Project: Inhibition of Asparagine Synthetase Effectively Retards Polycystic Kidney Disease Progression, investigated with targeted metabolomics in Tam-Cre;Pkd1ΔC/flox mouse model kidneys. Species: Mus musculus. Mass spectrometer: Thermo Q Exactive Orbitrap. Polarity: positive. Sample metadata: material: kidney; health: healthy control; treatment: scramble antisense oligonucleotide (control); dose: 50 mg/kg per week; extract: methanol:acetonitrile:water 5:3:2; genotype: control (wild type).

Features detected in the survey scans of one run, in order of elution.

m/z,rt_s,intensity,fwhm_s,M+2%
648.380,108,1.1e5,1,-
475.846,108,9.1e4,1,-
143.107,108,7.6e4,5,-
393.151,108,6.6e4,1,-
276.126,109,1.6e6,1,-
114.091,109,1.5e6,1,-
564.359,109,1.3e6,1,-
608.385,109,1.0e6,1,-
177.106,109,7.1e5,1,-
276.114,109,5.0e5,1,-
569.315,109,2.7e5,1,-
547.333,109,2.5e5,1,-
160.079,109,2.5e5,1,-
534.312,109,2.2e5,1,-
606.370,109,1.9e5,1,-
578.338,109,1.2e5,1,-
316.212,109,1.9e6,2,-
99.014,109,1.3e6,5,-
652.412,109,8.3e5,1,-
357.236,109,6.9e5,1,-
160.097,109,5.7e5,2,-
304.212,109,4.7e5,1,-
340.209,109,4.2e5,1,-
318.196,109,3.1e5,1,-
326.709,109,2.6e5,1,-
335.223,109,2.6e5,1,-
258.116,109,2.5e5,1,-
337.700,109,2.1e5,1,-
650.396,109,1.7e5,1,-
112.519,109,1.7e5,5,-
613.341,109,1.7e5,1,-
195.088,109,1.6e5,1,-
269.175,109,1.6e5,1,-
218.139,109,1.4e5,1,-
202.053,109,1.1e5,2,-
171.102,109,7.1e4,2,-
379.249,109,9.7e5,1,-
401.262,109,9.6e5,1,-
348.722,109,5.8e5,1,-
370.735,109,5.3e5,1,-
696.438,109,4.8e5,1,-
225.160,109,4.7e5,2,-
362.222,109,4.7e5,1,-
392.749,109,4.4e5,1,-
381.726,109,3.8e5,1,-
359.713,109,3.3e5,1,-
406.248,109,3.0e5,1,-
403.739,109,2.8e5,1,-
740.464,109,2.5e5,1,-
716.435,109,1.5e5,1,-
694.422,109,1.3e5,1,-
239.175,109,1.3e5,2,-
157.988,109,1.1e5,10,-
231.123,109,1.1e5,1,-
89.505,109,1.1e5,8,-
112.518,109,9.5e4,4,-
201.111,109,7.4e4,4,-
159.084,109,6.8e4,2,-
423.275,109,8.2e5,1,-
220.137,109,6.7e5,1,-
445.288,109,6.4e5,1,-
215.125,109,5.0e5,1,-
467.301,109,4.8e5,1,-
414.762,109,3.6e5,1,-
278.142,109,3.0e5,1,-
436.775,109,3.0e5,1,-
384.235,109,2.9e5,2,-
193.143,109,1.8e5,1,-
425.753,109,1.8e5,2,-
434.195,109,1.6e5,1,-
189.148,109,1.0e5,2,-
213.112,109,7.2e4,8,-
272.131,110,7.2e5,1,-
489.314,110,4.9e5,1,-
357.152,110,4.5e5,1,-
295.121,110,4.4e5,1,-
259.202,110,3.4e5,1,-
533.340,110,3.2e5,1,-
170.118,110,2.4e5,2,-
171.138,110,2.3e5,2,-
502.814,110,2.2e5,1,-
446.196,110,1.5e5,2,-
459.290,110,1.4e5,1,-
546.840,110,1.3e5,1,-
216.906,110,1.3e5,1,-
459.257,110,1.3e5,2,-
516.315,110,1.1e5,1,-
332.243,110,1.0e5,1,-
165.091,110,9.6e4,4,-
180.065,110,1.1e6,1,-
234.116,110,9.7e5,1,-
202.090,110,5.7e5,1,-
304.154,110,5.4e5,1,-
329.159,110,4.5e5,86,-
599.380,110,2.9e5,1,-
555.353,110,2.8e5,1,-
577.367,110,2.6e5,1,-
225.110,110,2.4e5,1,-
105.034,110,2.1e5,1,-
186.149,110,1.9e5,1,-
149.023,110,1.6e5,2,-
568.853,110,1.6e5,1,-
413.214,110,1.5e5,2,-
218.904,110,1.2e5,1,-
560.340,110,1.0e5,1,-
373.222,110,9.5e4,1,-
239.164,110,6.8e4,4,-
99.014,110,1.3e6,1,-
176.038,110,7.1e5,1,-
218.211,110,6.6e5,1,-
213.142,110,5.0e5,2,-
174.022,110,4.9e5,1,-
385.220,110,3.6e5,2,-
363.238,110,3.4e5,2,-
171.099,110,3.2e5,2,-
224.041,110,2.8e5,1,-
621.393,110,2.6e5,1,-
224.074,110,2.6e5,1,-
555.755,110,2.3e5,1,-
478.975,110,2.3e5,1,-
248.131,110,2.1e5,1,-
508.326,110,2.1e5,1,-
464.299,110,2.0e5,1,-
207.670,110,1.8e5,1,-
553.757,110,1.8e5,1,-
167.107,110,1.7e5,2,-
482.299,110,1.7e5,1,-
134.027,110,1.5e5,1,-
371.131,110,1.1e5,1,-
687.432,110,1.1e5,1,-
149.117,110,1.0e5,2,-
211.169,110,1.0e5,2,-
180.990,110,3.8e5,9,-
113.096,110,3.4e5,1,-
274.201,110,2.9e5,1,-
493.650,110,2.4e5,1,-
567.027,110,2.4e5,1,-
537.676,110,2.2e5,1,-
261.036,110,2.1e5,1,-
311.070,110,2.1e5,1,-
169.122,110,2.0e5,4,-
523.336,110,1.9e5,1,-
502.650,110,1.8e5,1,-
374.254,110,1.8e5,1,-
448.211,110,1.7e5,1,-
174.185,110,1.7e5,1,-
123.117,110,1.7e5,2,-
541.001,110,1.1e5,1,-
119.029,110,1.0e5,8,-
259.153,110,1.0e5,6,-
526.660,110,9.6e4,1,-
185.081,110,8.2e4,4,-
547.344,110,7.8e4,1,-
101.011,110,6.7e4,6,-
172.097,111,5.3e5,2,-
68.993,111,4.0e5,10,-
296.129,111,3.8e5,1,-
552.352,111,2.8e5,1,-
365.193,111,2.5e5,1,-
581.703,111,2.4e5,1,-
362.254,111,1.9e5,2,-
376.215,111,1.9e5,1,-
244.096,111,1.9e5,1,-
94.045,111,1.9e5,13,-
285.131,111,1.7e5,1,-
345.227,111,1.4e5,1,-
290.160,111,1.3e5,2,-
90.005,111,1.3e5,16,-
227.128,111,1.3e5,3,-
286.201,111,1.1e5,1,-
330.228,111,1.1e5,1,-
215.097,111,1.0e5,1,-
255.120,111,9.7e4,1,-
216.105,111,7.5e4,2,-
241.143,111,6.9e4,6,-
194.081,111,2.1e6,2,-
112.528,111,6.6e5,28,-
270.042,111,4.5e5,2,-
216.123,111,3.4e5,1,-
208.678,111,3.2e5,1,-
245.138,111,3.0e5,2,-
112.520,111,2.4e5,2,-
257.168,111,1.8e5,3,-
289.027,111,1.8e5,1,-
169.086,111,1.3e5,8,-
436.160,111,1.3e5,1,-
187.079,111,1.2e5,1,-
165.530,111,9.3e4,1,-
295.115,111,8.3e4,2,-
186.112,111,8.0e4,2,-
294.006,111,6.6e4,1,-
156.991,111,5.1e5,4,-
367.226,111,1.8e5,1,-
287.233,111,1.7e5,1,-
304.158,111,1.5e5,1,-
349.989,111,1.5e5,2,-
247.111,111,9.7e4,2,-
199.133,111,7.0e4,4,-
321.131,111,6.3e5,1,-
299.149,111,6.1e5,1,-
